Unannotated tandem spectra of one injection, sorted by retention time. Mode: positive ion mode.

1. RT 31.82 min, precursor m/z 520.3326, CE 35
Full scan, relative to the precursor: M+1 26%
{265.042, 20}
{503.135, 999}
{504.239, 180}

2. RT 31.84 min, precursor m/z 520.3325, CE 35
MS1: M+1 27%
{503.110, 999}
{504.171, 206}

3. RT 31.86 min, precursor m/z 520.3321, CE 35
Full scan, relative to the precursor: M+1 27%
{503.137, 999}
{504.262, 237}

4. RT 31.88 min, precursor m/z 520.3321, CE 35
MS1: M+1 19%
{177.191, 20}
{503.204, 999}
{504.166, 196}

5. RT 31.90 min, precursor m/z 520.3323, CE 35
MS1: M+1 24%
{503.171, 999}
{504.174, 193}

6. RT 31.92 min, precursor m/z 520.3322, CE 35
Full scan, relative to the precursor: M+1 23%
{503.191, 999}
{504.204, 213}

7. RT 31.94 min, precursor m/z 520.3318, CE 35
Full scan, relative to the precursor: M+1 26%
{309.146, 21}
{503.152, 999}
{504.238, 208}

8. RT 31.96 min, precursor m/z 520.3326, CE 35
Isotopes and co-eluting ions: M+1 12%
{281.044, 23}
{503.139, 999}
{504.215, 180}

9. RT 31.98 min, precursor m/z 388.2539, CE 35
{371.145, 999}
{372.157, 136}

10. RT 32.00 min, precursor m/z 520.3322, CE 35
{281.111, 37}
{415.379, 22}
{459.219, 24}
{503.174, 999}
{504.177, 194}

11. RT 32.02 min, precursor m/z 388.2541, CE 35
{371.171, 999}
{372.211, 152}

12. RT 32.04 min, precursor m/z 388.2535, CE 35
{341.069, 26}
{371.197, 999}
{372.182, 148}

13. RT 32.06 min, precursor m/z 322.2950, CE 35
{148.956, 119}
{190.980, 223}
{228.806, 110}
{232.075, 132}
{237.080, 102}
{249.187, 465}
{268.231, 353}
{274.999, 239}
{275.920, 223}
{277.095, 999}
{280.136, 264}
{280.958, 335}
{282.032, 271}
{287.085, 190}
{294.971, 123}
{303.204, 553}
{304.236, 354}
{305.113, 443}

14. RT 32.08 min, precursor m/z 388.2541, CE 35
{341.140, 22}
{371.168, 999}
{372.265, 120}

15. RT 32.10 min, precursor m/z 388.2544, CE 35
{371.181, 999}
{372.181, 138}

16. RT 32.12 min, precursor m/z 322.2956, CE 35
{149.185, 374}
{155.920, 195}
{208.984, 281}
{260.942, 373}
{267.117, 173}
{268.179, 727}
{275.126, 579}
{277.056, 999}
{278.104, 195}
{280.049, 513}
{281.061, 857}
{282.144, 644}
{286.146, 188}
{287.157, 662}
{298.983, 202}
{299.719, 175}
{303.121, 468}
{304.949, 489}

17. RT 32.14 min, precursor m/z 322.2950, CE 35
{205.002, 143}
{249.071, 313}
{250.797, 167}
{258.914, 240}
{260.893, 204}
{266.064, 235}
{268.109, 999}
{275.036, 435}
{277.229, 516}
{278.086, 160}
{279.152, 254}
{280.089, 322}
{281.005, 269}
{282.055, 434}
{287.004, 413}
{303.183, 672}
{304.334, 407}
{305.148, 447}

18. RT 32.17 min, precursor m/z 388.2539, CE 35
{371.176, 999}
{372.184, 142}

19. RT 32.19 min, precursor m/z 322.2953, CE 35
{149.087, 246}
{150.144, 159}
{191.122, 209}
{204.911, 259}
{249.018, 158}
{263.112, 213}
{268.269, 395}
{275.136, 552}
{276.941, 960}
{277.965, 231}
{279.125, 284}
{280.926, 402}
{281.749, 225}
{287.045, 436}
{299.238, 201}
{303.139, 418}
{305.130, 999}
{308.066, 154}

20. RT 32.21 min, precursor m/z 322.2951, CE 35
{209.071, 156}
{248.934, 187}
{268.267, 172}
{269.322, 183}
{274.949, 450}
{275.958, 362}
{277.195, 927}
{278.234, 139}
{279.967, 430}
{280.909, 716}
{282.223, 260}
{286.083, 230}
{287.056, 572}
{299.857, 158}
{301.870, 130}
{303.230, 999}
{304.077, 502}
{305.146, 455}

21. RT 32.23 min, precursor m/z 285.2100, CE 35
{239.087, 999}
{240.134, 116}

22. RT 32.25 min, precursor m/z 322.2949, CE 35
{149.027, 158}
{190.781, 82}
{248.918, 94}
{251.053, 85}
{268.146, 513}
{268.970, 121}
{275.066, 146}
{276.112, 83}
{277.155, 999}
{279.808, 301}
{281.087, 367}
{282.005, 213}
{287.073, 304}
{298.812, 96}
{303.115, 534}
{303.961, 153}
{305.132, 340}
{305.890, 103}

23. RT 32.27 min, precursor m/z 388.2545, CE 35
{371.144, 999}
{372.154, 145}

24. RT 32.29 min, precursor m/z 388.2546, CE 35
{340.828, 21}
{371.156, 999}
{372.136, 145}

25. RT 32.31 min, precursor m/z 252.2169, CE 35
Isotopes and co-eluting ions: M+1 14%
{207.117, 999}
{208.252, 129}
{211.102, 34}
{229.009, 23}
{235.122, 20}

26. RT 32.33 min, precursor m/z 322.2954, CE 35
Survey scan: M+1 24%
{149.002, 172}
{156.899, 121}
{248.909, 213}
{250.151, 187}
{260.844, 127}
{268.219, 965}
{275.037, 574}
{277.061, 730}
{278.063, 364}
{279.891, 629}
{281.053, 999}
{282.040, 627}
{287.075, 424}
{299.940, 119}
{301.208, 133}
{303.143, 590}
{304.296, 422}
{305.084, 668}

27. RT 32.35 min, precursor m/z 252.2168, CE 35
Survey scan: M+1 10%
{207.078, 999}
{208.080, 122}
{210.988, 56}
{235.109, 23}

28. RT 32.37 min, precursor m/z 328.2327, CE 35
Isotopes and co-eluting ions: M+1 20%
{252.845, 24}
{283.165, 999}
{284.182, 118}
{285.271, 21}

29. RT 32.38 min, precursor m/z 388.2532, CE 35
{371.213, 999}
{372.245, 135}

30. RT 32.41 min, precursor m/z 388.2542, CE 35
{371.150, 999}
{372.208, 137}

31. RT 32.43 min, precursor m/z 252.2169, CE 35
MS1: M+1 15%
{207.107, 999}
{208.216, 122}
{211.022, 57}
{235.042, 33}

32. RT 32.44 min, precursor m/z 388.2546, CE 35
{371.139, 999}
{372.242, 140}

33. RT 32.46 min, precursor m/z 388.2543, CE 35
{371.223, 999}
{372.227, 144}

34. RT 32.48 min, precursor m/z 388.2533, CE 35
{371.130, 999}
{372.182, 167}

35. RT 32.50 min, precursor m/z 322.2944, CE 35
{149.090, 291}
{191.005, 447}
{249.156, 238}
{265.168, 219}
{268.187, 721}
{275.011, 357}
{276.983, 999}
{278.086, 188}
{279.851, 656}
{281.001, 508}
{282.080, 432}
{283.287, 213}
{287.112, 615}
{295.171, 216}
{300.706, 190}
{303.083, 463}
{305.298, 375}
{308.761, 190}

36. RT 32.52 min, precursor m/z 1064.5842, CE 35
{798.620, 811}
{814.945, 383}
{820.844, 999}
{870.261, 448}
{890.340, 203}
{911.584, 363}
{919.047, 280}
{926.463, 257}
{930.653, 389}
{999.473, 607}
{1016.531, 364}
{1017.676, 917}
{1022.412, 428}
{1029.601, 410}

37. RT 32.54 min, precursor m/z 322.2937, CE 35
{149.067, 396}
{209.067, 171}
{249.032, 263}
{251.256, 154}
{265.052, 168}
{266.301, 168}
{268.201, 999}
{274.983, 341}
{277.246, 908}
{278.065, 243}
{279.996, 617}
{281.052, 765}
{282.223, 488}
{287.053, 985}
{303.164, 343}
{304.224, 508}
{305.134, 628}
{312.361, 169}

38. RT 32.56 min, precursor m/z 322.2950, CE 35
{150.080, 133}
{189.219, 137}
{190.853, 194}
{249.155, 141}
{259.291, 155}
{265.265, 135}
{268.191, 999}
{275.107, 191}
{276.274, 171}
{277.150, 802}
{279.961, 392}
{281.112, 346}
{282.137, 423}
{285.100, 191}
{296.937, 156}
{303.189, 891}
{304.077, 159}
{305.138, 633}

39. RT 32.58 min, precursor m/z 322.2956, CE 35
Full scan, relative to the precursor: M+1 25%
{149.030, 282}
{205.166, 431}
{207.066, 300}
{209.104, 490}
{249.058, 269}
{250.271, 354}
{268.041, 999}
{275.066, 573}
{275.922, 842}
{277.138, 929}
{280.278, 815}
{281.149, 308}
{282.162, 982}
{287.073, 788}
{299.884, 262}
{303.066, 895}
{303.913, 559}
{305.119, 798}

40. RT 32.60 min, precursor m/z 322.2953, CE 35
{148.959, 120}
{190.906, 187}
{249.096, 213}
{259.230, 127}
{263.018, 155}
{275.038, 619}
{276.323, 261}
{277.063, 973}
{279.070, 117}
{279.969, 344}
{281.075, 649}
{282.088, 363}
{287.183, 999}
{295.336, 105}
{303.116, 402}
{304.152, 356}
{305.065, 406}
{306.328, 172}

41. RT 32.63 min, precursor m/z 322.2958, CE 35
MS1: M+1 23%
{148.939, 130}
{248.992, 309}
{263.872, 87}
{268.135, 999}
{275.094, 227}
{277.186, 284}
{280.015, 234}
{280.927, 380}
{282.112, 358}
{287.111, 383}
{287.981, 161}
{298.315, 103}
{299.868, 145}
{303.153, 394}
{304.143, 193}
{305.066, 346}
{307.173, 132}
{312.986, 127}

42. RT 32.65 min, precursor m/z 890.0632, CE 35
{532.792, 174}
{679.077, 359}
{702.686, 431}
{769.455, 999}
{786.162, 560}
{795.378, 501}
{798.488, 243}
{810.051, 405}
{816.487, 274}
{821.507, 887}
{831.446, 350}
{843.662, 293}
{844.628, 166}
{850.639, 664}
{869.789, 404}
{871.410, 182}
{872.403, 455}
{873.067, 650}

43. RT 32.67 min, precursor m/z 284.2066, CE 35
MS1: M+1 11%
{239.143, 999}
{240.171, 98}

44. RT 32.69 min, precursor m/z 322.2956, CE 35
{149.158, 87}
{156.047, 99}
{196.997, 92}
{212.166, 96}
{249.109, 259}
{251.049, 91}
{268.107, 824}
{275.068, 236}
{277.185, 618}
{279.892, 229}
{280.776, 999}
{281.863, 476}
{287.128, 293}
{288.152, 86}
{290.885, 133}
{303.242, 330}
{304.330, 483}
{305.102, 314}

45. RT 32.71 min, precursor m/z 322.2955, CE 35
{130.117, 105}
{149.036, 136}
{155.041, 110}
{205.034, 133}
{249.036, 260}
{260.989, 138}
{268.268, 999}
{275.028, 393}
{276.134, 148}
{277.136, 879}
{279.949, 558}
{280.942, 603}
{281.910, 268}
{286.960, 460}
{301.193, 153}
{303.237, 714}
{304.078, 326}
{305.003, 684}

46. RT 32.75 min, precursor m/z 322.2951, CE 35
{130.121, 145}
{149.050, 133}
{190.944, 133}
{266.187, 194}
{268.130, 315}
{275.019, 999}
{277.060, 791}
{279.889, 538}
{280.991, 435}
{282.153, 621}
{286.101, 199}
{286.961, 330}
{293.123, 140}
{294.996, 258}
{297.763, 346}
{303.191, 374}
{303.987, 528}
{305.019, 757}

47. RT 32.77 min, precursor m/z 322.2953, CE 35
{149.060, 364}
{204.820, 191}
{209.128, 208}
{246.992, 188}
{255.044, 261}
{275.074, 605}
{276.240, 295}
{277.177, 911}
{277.929, 193}
{280.322, 799}
{281.005, 639}
{281.917, 491}
{287.103, 599}
{303.102, 999}
{304.269, 455}
{305.151, 400}
{307.030, 325}
{312.336, 341}

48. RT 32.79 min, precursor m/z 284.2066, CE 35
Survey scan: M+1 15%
{239.099, 999}
{240.163, 101}

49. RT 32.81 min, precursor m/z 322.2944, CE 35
{149.156, 337}
{167.023, 155}
{191.001, 234}
{205.156, 168}
{209.147, 260}
{249.930, 191}
{268.259, 734}
{274.926, 299}
{276.005, 180}
{276.992, 999}
{279.923, 269}
{281.031, 523}
{282.117, 292}
{286.956, 445}
{287.817, 178}
{302.137, 190}
{303.263, 478}
{305.351, 173}

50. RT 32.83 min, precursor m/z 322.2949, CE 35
{191.160, 178}
{208.983, 275}
{237.036, 177}
{241.179, 108}
{249.189, 144}
{259.246, 123}
{268.207, 330}
{275.246, 218}
{277.169, 999}
{280.073, 899}
{280.990, 832}
{282.203, 454}
{287.036, 625}
{301.177, 143}
{301.925, 149}
{303.224, 783}
{304.265, 448}
{305.284, 437}

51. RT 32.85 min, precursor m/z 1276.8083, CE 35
{733.091, 568}
{1045.907, 767}
{1139.210, 965}
{1142.000, 479}
{1183.377, 999}
{1211.251, 932}

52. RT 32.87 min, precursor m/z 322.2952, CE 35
{149.017, 240}
{172.858, 91}
{190.909, 163}
{205.204, 116}
{249.170, 484}
{265.108, 118}
{268.203, 717}
{275.047, 315}
{277.083, 999}
{280.717, 844}
{282.175, 585}
{286.037, 110}
{287.100, 478}
{298.760, 120}
{303.162, 837}
{304.305, 157}
{305.242, 236}
{312.376, 112}

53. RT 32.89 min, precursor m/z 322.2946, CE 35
{149.097, 389}
{191.051, 144}
{248.837, 145}
{263.073, 102}
{266.262, 299}
{267.192, 101}
{268.292, 999}
{275.143, 374}
{276.116, 101}
{277.134, 757}
{278.951, 247}
{279.796, 272}
{280.953, 447}
{282.109, 241}
{287.112, 425}
{294.300, 101}
{303.148, 726}
{304.996, 376}

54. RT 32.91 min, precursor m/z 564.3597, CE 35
{309.104, 22}
{353.208, 27}
{547.193, 999}
{548.277, 209}

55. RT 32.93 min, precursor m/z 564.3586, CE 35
{264.943, 21}
{309.085, 23}
{353.171, 21}
{503.178, 33}
{529.081, 21}
{547.159, 999}
{548.271, 230}

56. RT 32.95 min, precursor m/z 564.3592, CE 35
{353.136, 21}
{503.255, 23}
{547.172, 999}
{548.170, 240}

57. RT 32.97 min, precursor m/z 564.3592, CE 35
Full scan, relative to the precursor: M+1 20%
{459.374, 20}
{529.186, 21}
{547.167, 999}
{548.249, 224}

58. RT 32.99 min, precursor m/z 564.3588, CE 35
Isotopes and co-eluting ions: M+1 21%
{265.047, 23}
{309.092, 22}
{547.172, 999}
{548.196, 226}

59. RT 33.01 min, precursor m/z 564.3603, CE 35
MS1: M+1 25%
{547.131, 999}
{548.230, 219}

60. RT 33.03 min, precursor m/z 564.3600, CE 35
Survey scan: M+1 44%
{221.168, 24}
{309.061, 24}
{353.196, 27}
{459.221, 23}
{503.044, 27}
{547.136, 999}
{548.138, 220}

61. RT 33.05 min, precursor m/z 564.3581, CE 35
{308.930, 23}
{397.088, 21}
{503.209, 26}
{547.177, 999}
{548.300, 173}

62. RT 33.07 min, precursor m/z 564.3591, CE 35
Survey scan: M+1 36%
{265.144, 29}
{309.186, 24}
{547.170, 999}
{548.173, 271}

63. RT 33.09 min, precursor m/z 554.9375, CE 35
{176.903, 166}
{195.138, 234}
{266.779, 154}
{418.230, 226}
{426.122, 340}
{450.764, 254}
{461.964, 226}
{478.353, 143}
{486.947, 322}
{490.791, 148}
{507.861, 170}
{508.825, 999}
{512.695, 250}
{519.309, 232}
{524.688, 231}
{536.111, 167}
{538.266, 264}
{544.775, 142}

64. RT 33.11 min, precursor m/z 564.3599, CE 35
{503.273, 21}
{516.748, 29}
{544.969, 29}
{547.148, 999}
{548.242, 218}

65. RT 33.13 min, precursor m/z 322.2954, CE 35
{148.978, 240}
{249.248, 92}
{265.182, 108}
{268.270, 136}
{275.129, 391}
{276.291, 237}
{277.161, 478}
{278.158, 247}
{280.047, 495}
{281.062, 363}
{282.239, 357}
{286.120, 192}
{287.037, 177}
{294.862, 124}
{297.979, 103}
{303.205, 999}
{304.209, 268}
{304.908, 396}

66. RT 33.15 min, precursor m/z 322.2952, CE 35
{149.141, 390}
{249.004, 298}
{268.280, 737}
{275.072, 689}
{276.150, 508}
{277.176, 999}
{279.768, 960}
{280.994, 825}
{282.076, 489}
{287.187, 405}
{292.847, 325}
{294.206, 234}
{295.149, 167}
{298.772, 166}
{303.186, 623}
{304.302, 832}
{305.250, 645}
{308.213, 192}

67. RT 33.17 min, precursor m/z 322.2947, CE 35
{149.138, 525}
{156.160, 256}
{190.990, 291}
{202.135, 181}
{249.110, 135}
{263.007, 133}
{266.201, 284}
{268.255, 279}
{275.105, 313}
{276.147, 388}
{277.062, 999}
{279.994, 425}
{280.923, 431}
{281.969, 403}
{287.266, 341}
{301.767, 160}
{303.270, 392}
{305.118, 291}

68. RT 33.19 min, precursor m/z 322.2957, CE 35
{149.082, 217}
{229.209, 210}
{266.146, 167}
{268.181, 632}
{275.111, 518}
{276.065, 561}
{277.064, 999}
{279.203, 186}
{279.887, 487}
{280.814, 688}
{282.056, 497}
{286.329, 350}
{287.144, 298}
{297.908, 182}
{302.120, 156}
{303.114, 625}
{304.055, 287}
{305.159, 509}

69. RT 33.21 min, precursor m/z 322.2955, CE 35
{191.083, 203}
{209.062, 289}
{257.904, 241}
{268.241, 821}
{275.067, 872}
{275.861, 221}
{276.948, 726}
{279.185, 411}
{280.255, 528}
{281.128, 325}
{281.920, 819}
{287.138, 200}
{300.033, 177}
{303.092, 999}
{304.051, 502}
{304.937, 168}
{306.030, 160}
{306.854, 169}

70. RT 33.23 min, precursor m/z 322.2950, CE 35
{149.014, 341}
{171.003, 258}
{190.843, 464}
{205.127, 464}
{230.875, 281}
{266.320, 341}
{268.327, 999}
{275.047, 547}
{277.016, 938}
{279.902, 759}
{281.066, 469}
{281.859, 400}
{287.069, 556}
{294.913, 251}
{297.810, 348}
{299.916, 256}
{303.146, 978}
{305.311, 808}

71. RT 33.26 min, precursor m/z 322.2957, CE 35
{148.943, 94}
{155.948, 164}
{235.117, 131}
{249.218, 237}
{261.112, 118}
{263.185, 130}
{268.156, 999}
{275.219, 254}
{276.280, 183}
{277.170, 796}
{279.909, 690}
{281.052, 444}
{281.987, 125}
{287.193, 186}
{303.090, 420}
{304.054, 236}
{304.892, 456}
{313.791, 97}

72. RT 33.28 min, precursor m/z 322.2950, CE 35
{149.087, 169}
{191.894, 118}
{197.033, 110}
{248.984, 151}
{263.060, 112}
{268.272, 245}
{275.008, 468}
{275.997, 124}
{277.213, 999}
{279.060, 176}
{280.040, 154}
{280.965, 951}
{282.004, 245}
{284.190, 121}
{287.127, 119}
{303.143, 316}
{304.368, 171}
{305.138, 329}

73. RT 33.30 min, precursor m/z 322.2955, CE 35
{149.091, 186}
{199.219, 163}
{237.012, 141}
{268.157, 839}
{275.108, 354}
{277.063, 999}
{279.235, 180}
{279.996, 400}
{280.988, 607}
{281.984, 366}
{287.094, 210}
{294.357, 180}
{298.138, 209}
{298.850, 124}
{300.944, 130}
{303.097, 355}
{304.889, 919}
{313.227, 135}

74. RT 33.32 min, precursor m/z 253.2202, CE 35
{197.108, 23}
{207.079, 999}
{208.101, 125}
{210.987, 48}

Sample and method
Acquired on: LTQ-FT (Thermo Fisher Scientific)
Run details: blank or medium control
Title: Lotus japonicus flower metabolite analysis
